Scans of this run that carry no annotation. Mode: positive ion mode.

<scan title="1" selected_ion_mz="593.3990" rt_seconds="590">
<masses>177.1095 203.1240 205.1017 236.2416 283.2665 309.3265 310.3323 311.3168 312.2918 327.3346 331.2281 340.3651 387.0765 442.0255 513.3609 525.3821 529.4305 531.4747 552.7849 563.3118 586.4085 590.3339 590.4247 590.4747 591.3298 591.4094 591.4703 593.3968</masses>
<heights>66 66 85 55 80 94 66 58 58 88 107 58 102 58 69 55 107 66 58 69 66 63 207 231 107 85 196 1000</heights>
</scan>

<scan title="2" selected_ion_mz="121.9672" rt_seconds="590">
<masses>83.0569 121.9642</masses>
<heights>458 1000</heights>
</scan>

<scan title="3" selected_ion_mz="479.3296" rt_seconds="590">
<masses>80.9523 98.9857 182.9545 187.1085 216.9284 249.1061 267.1637 311.1370 313.0735 333.0065 415.0851 418.9667 422.7377 435.3688 435.9916 476.3367 476.4575 476.4831 477.2910 479.3240</masses>
<heights>18 143 30 22 30 30 23 67 20 23 22 30 20 35 40 22 17 25 34 1000</heights>
</scan>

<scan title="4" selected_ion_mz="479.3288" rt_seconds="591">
<masses>98.9830 99.9875 119.0807 124.9364 151.1158 191.1407 267.1645 293.2046 311.0705 311.1382 362.4429 419.3905 431.3597 432.3824 435.3593 436.3560 460.3115 464.3627 475.0061 477.2913 477.3441 479.3230</masses>
<heights>114 31 36 90 31 19 40 23 24 130 30 25 34 39 47 23 24 19 24 22 35 1000</heights>
</scan>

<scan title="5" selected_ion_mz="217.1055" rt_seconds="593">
<masses>80.9459 95.0634 121.0739 148.0868 188.0767 201.1261 217.1034</masses>
<heights>145 49 76 57 79 46 1000</heights>
</scan>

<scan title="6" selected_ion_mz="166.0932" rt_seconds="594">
<masses>84.0433 84.0674 124.0867 125.0799 148.0865 150.0670</masses>
<heights>36 35 1000 94 100 42</heights>
</scan>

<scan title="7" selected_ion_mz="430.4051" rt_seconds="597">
<masses>85.0988 103.0379 149.1339 154.1237 158.9645 165.0910 165.1677 168.0380 175.1491 178.1650 187.9098 190.0084 216.1857 221.1431 252.2167 263.0943 263.2237 316.0562 317.2538 336.3262 361.0111 397.3875 401.3481 415.2221 427.1964 428.1479 428.3113 430.4067</masses>
<heights>51 75 108 49 49 124 53 88 51 55 47 59 53 43 49 45 57 65 51 47 53 65 55 45 69 49 143 1000</heights>
</scan>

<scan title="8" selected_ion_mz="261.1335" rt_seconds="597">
<masses>126.0580 150.0942 164.1191 190.1248 199.1460 204.0642 245.1497 261.1325</masses>
<heights>78 83 47 59 42 52 97 1000</heights>
</scan>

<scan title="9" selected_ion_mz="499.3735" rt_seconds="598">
<masses>87.0451 90.9752 104.9954 118.9629 119.0065 120.0098 226.9402 241.2512 265.1071 290.1940 362.9290 376.9758 379.0908 382.2760 425.3353 437.0602 457.3410 477.8315 495.5780 496.3424 496.4210 497.2269 497.4715 499.3750</masses>
<heights>54 54 162 71 216 48 71 45 60 50 39 54 48 52 52 41 181 45 39 69 43 37 56 1000</heights>
</scan>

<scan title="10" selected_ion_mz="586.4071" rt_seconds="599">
<masses>117.0847 147.0866 152.0824 177.1736 190.0233 243.2866 268.2918 281.2992 283.2636 289.1742 298.3151 311.2990 316.3133 323.2774 380.2094 395.3433 417.2647 441.2772 499.3741 540.9862 566.5552 582.4796 583.2827 583.6041 584.3895 584.5595 584.7429 586.4066</masses>
<heights>44 34 33 28 33 34 41 33 54 30 63 31 36 30 37 38 36 43 50 28 36 60 31 37 33 33 41 1000</heights>
</scan>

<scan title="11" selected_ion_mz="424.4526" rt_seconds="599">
<masses>102.0923 133.0867 147.0189 163.1140 172.1674 184.8980 187.1058 203.1104 218.9988 223.1243 228.2334 234.0189 254.0354 256.2649 258.8860 273.1539 303.1562 326.3460 390.1673 395.3505 422.2076 422.4523 424.4546</masses>
<heights>40 32 42 38 55 68 40 32 59 67 38 44 61 44 30 30 40 68 38 49 38 57 1000</heights>
</scan>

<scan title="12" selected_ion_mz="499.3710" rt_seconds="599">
<masses>104.9944 133.0259 133.1068 146.0220 198.1248 226.9535 289.0397 298.9679 356.9956 429.0785 436.8574 437.2203 440.3193 451.3537 457.3403 496.2778 496.3293 496.5697 497.3516 497.3963 499.3715</masses>
<heights>64 72 93 50 43 48 55 50 55 50 55 53 48 72 138 43 72 48 136 134 1000</heights>
</scan>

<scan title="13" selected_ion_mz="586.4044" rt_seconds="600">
<masses>95.0855 135.1180 154.0595 185.1172 215.1080 226.2539 227.1916 227.2142 231.1568 255.2400 268.3004 294.9883 296.3049 298.3111 438.9981 453.1897 537.2634 548.0404 563.5526 565.5363 567.5576 582.8788 583.4451 583.9383 584.3461 584.4092 584.5587 586.4086</masses>
<heights>43 25 23 21 27 21 33 22 24 24 24 24 26 66 25 22 27 26 31 26 59 29 29 28 32 36 127 1000</heights>
</scan>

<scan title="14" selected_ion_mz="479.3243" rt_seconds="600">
<masses>98.9850 100.9932 124.9404 143.0812 145.0991 188.9849 195.9887 204.9740 208.9820 240.8836 250.2496 267.1336 267.1752 276.0476 286.2220 311.1376 312.1381 314.7313 315.9261 420.2387 421.1937 422.1858 432.3640 436.2905 476.3965 477.2344 477.3749 479.3237</masses>
<heights>106 44 143 34 37 40 50 30 29 36 37 29 36 40 27 96 29 31 26 44 26 54 23 24 37 27 30 1000</heights>
</scan>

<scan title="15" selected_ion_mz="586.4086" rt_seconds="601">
<masses>80.9538 87.0437 101.0736 184.7834 190.9019 227.2002 230.9342 255.1004 282.2735 296.2903 297.2967 298.3036 313.0392 332.1772 368.0240 452.2032 474.0703 502.9563 543.9464 571.7662 582.9100 583.2138 583.3934 584.5510 584.5870 586.4102</masses>
<heights>50 48 46 89 41 62 39 56 48 56 50 50 39 48 71 44 62 64 54 50 56 44 87 89 42 1000</heights>
</scan>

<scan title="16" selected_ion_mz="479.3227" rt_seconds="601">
<masses>98.9841 124.9373 159.1160 176.0336 199.1467 228.2405 276.9603 311.0933 311.1375 336.1651 344.2021 401.2570 412.9652 413.0030 435.3728 476.4903 477.4448 479.3239</masses>
<heights>56 84 18 15 27 30 18 27 148 14 16 23 26 19 28 28 37 1000</heights>
</scan>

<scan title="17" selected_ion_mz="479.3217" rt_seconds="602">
<masses>98.9850 107.9653 116.9970 124.9356 201.1282 209.0900 209.1126 281.0471 311.1424 313.1354 343.1408 366.2199 375.2521 394.0017 399.1164 407.3676 421.2469 430.3490 437.3373 461.3127 474.8715 476.5052 477.3018 479.3238</masses>
<heights>65 24 22 48 27 27 23 20 110 17 19 19 31 21 23 26 41 30 19 20 19 19 28 1000</heights>
</scan>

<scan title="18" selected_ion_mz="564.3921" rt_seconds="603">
<masses>87.9750 158.9637 226.9582 254.2465 254.2810 266.9732 282.2878 283.2827 285.2496 294.2778 309.3241 310.3124 327.3235 329.2420 457.2705 459.1492 477.3126 479.3229 497.2965 500.4067 515.3021 546.5258 547.5324 561.3270 561.5390 562.2910 562.3383 564.3948</masses>
<heights>77 71 274 110 110 68 171 77 87 74 71 103 123 87 74 84 129 123 84 77 184 190 100 1000 97 100 177 865</heights>
</scan>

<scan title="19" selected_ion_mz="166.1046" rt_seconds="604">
<masses>83.0609 84.0452 84.0610 123.0814 124.0866 125.0776 126.0577</masses>
<heights>141 32 40 53 1000 106 37</heights>
</scan>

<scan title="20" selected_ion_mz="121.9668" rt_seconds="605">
<masses>82.0650 121.9648</masses>
<heights>126 1000</heights>
</scan>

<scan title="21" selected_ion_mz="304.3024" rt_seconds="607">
<masses>91.0560 113.0608 151.0143 170.0359 190.0174 191.0179 212.2334 215.0610 227.1276 236.9921 304.3024</masses>
<heights>191 63 65 70 107 128 53 46 80 53 1000</heights>
</scan>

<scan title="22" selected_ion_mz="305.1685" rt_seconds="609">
<masses>135.0928 147.0131 168.0374 185.0449 190.0179 196.1043 212.2365 257.9829 303.1369</masses>
<heights>355 342 526 250 1000 302 618 382 474</heights>
</scan>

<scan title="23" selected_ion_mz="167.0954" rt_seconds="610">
<masses>84.0546 85.0417 106.9033 110.0612 124.0867 125.0718 126.0949 149.0873</masses>
<heights>31 52 50 34 1000 89 52 53</heights>
</scan>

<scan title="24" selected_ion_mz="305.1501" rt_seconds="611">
<masses>91.0567 138.9073 147.0188 151.0055 168.0373 170.0293 176.1090 190.0232 191.0271 212.2370 258.0125 261.1097 289.6829 303.1434</masses>
<heights>231 145 154 222 145 573 162 1000 197 939 239 188 248 684</heights>
</scan>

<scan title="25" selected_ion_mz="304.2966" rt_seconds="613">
<masses>82.0718 87.9786 88.9790 91.0547 113.0578 149.0945 167.0075 168.0424 190.0177 210.0758 212.2371 213.2383 215.0172 243.1284 259.0010 262.1378 302.2686 302.3091 304.3011</masses>
<heights>171 121 85 176 121 161 126 151 80 141 407 146 161 85 106 166 166 141 1000</heights>
</scan>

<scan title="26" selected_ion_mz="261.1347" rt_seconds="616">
<masses>90.9775 190.0979 261.1310</masses>
<heights>48 61 1000</heights>
</scan>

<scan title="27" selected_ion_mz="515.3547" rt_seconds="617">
<masses>184.8889 216.1803 226.2184 257.2721 449.2443 512.3073 512.4759 513.2794 513.3429 513.3895 513.5039</masses>
<heights>158 228 218 168 158 376 475 218 198 1000 218</heights>
</scan>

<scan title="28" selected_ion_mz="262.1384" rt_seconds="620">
<masses>146.0742 164.1119 207.8244 221.1680 262.1350</masses>
<heights>211 317 423 231 1000</heights>
</scan>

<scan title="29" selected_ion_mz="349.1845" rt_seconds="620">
<masses>106.9605 347.1604 349.1801</masses>
<heights>40 110 1000</heights>
</scan>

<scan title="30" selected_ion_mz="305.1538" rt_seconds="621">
<masses>91.0575 102.0729 146.9571 149.1294 168.9993 169.0334 170.0250 176.1090 190.0201 191.0167 212.2325 221.1262 303.1415</masses>
<heights>427 294 677 603 279 368 515 294 1000 500 441 471 235</heights>
</scan>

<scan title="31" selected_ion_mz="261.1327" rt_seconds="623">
<masses>90.9759 126.0259 146.0820 151.0101 216.1277 261.1313</masses>
<heights>56 110 71 61 48 1000</heights>
</scan>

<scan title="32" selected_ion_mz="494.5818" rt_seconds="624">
<masses>91.0522 133.0816 149.1147 162.9964 186.8719 191.0094 209.0212 215.0920 226.9575 281.9672 298.9776 339.0652 367.7925 377.1959 427.1870 454.9740 489.8045 491.3439 492.2749 492.4099 492.5030 492.5568</masses>
<heights>919 757 757 595 540 648 432 567 486 811 540 621 1000 621 811 486 486 459 486 676 540 567</heights>
</scan>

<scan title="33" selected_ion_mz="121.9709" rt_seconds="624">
<masses>121.0753 121.9662 122.0554 122.0752 122.0992</masses>
<heights>104 1000 91 117 209</heights>
</scan>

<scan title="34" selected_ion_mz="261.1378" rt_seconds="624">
<masses>104.0083 110.0744 121.0246 126.0266 138.1031 147.0802 148.0110 176.0745</masses>
<heights>622 489 356 1000 578 978 489 400</heights>
</scan>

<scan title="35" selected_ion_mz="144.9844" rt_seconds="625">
<masses>121.9666 122.9707 131.9627 144.9826</masses>
<heights>1000 31 249 456</heights>
</scan>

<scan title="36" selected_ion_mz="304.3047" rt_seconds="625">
<masses>80.9457 91.0553 136.0568 155.9680 169.0359 170.0349 179.0906 189.1626 190.0205 212.2315 213.2356 258.9930 294.2219 304.3011</masses>
<heights>90 174 96 167 90 80 84 100 193 174 180 119 74 1000</heights>
</scan>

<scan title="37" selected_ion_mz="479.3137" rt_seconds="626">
<masses>80.9486 85.1020 90.9751 142.9498 150.1051 241.1421 343.1989 372.1234 392.1392 437.0097 476.3088 477.3002 477.4303</masses>
<heights>531 531 750 1000 1000 656 594 969 594 969 656 656 875</heights>
</scan>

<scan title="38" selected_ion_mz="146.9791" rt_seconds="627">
<masses>123.9647 133.9608 146.9799</masses>
<heights>1000 170 402</heights>
</scan>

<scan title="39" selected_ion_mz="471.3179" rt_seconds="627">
<masses>90.9790 139.0346 156.9853 193.1194 234.0251 239.2307 304.9894 342.0714 386.9864 392.2477 400.9536 404.9540 409.0455 413.2217 450.9713 454.3900 468.4352 468.5616 469.2212 469.3104 469.4164</masses>
<heights>689 444 800 467 956 556 444 511 356 489 556 356 578 578 422 667 689 578 1000 489 422</heights>
</scan>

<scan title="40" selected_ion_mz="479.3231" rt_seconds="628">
<masses>124.9398 137.1338 226.9557 311.1323 312.2948 330.1466 411.2242 413.0856 413.9905 430.1974 434.0652 477.2826 479.3192</masses>
<heights>52 75 57 92 52 80 42 45 40 82 65 42 1000</heights>
</scan>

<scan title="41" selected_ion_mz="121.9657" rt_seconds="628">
<masses>121.0761 121.9695 122.0734 122.0974</masses>
<heights>120 1000 230 447</heights>
</scan>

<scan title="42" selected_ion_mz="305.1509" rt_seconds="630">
<masses>87.0437 91.0555 134.1029 169.0256 170.0364 190.0067 212.2334 213.2363 303.1423</masses>
<heights>239 283 319 230 239 434 1000 186 646</heights>
</scan>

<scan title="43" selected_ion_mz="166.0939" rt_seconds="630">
<masses>83.0619 124.0880 125.0673 138.0706 148.0877 148.1204 149.0885</masses>
<heights>112 1000 129 57 38 70 95</heights>
</scan>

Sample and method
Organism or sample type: Homo sapiens
Mass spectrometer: maXis impact HD
Preparation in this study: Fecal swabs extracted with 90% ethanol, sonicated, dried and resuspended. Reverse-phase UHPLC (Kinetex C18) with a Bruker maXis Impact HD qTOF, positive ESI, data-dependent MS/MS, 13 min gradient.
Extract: 90% ethanol-water
Material: stool (fecal swab)
Method: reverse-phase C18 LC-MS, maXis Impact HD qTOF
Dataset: American Gut Phase 1 - Metabolomics
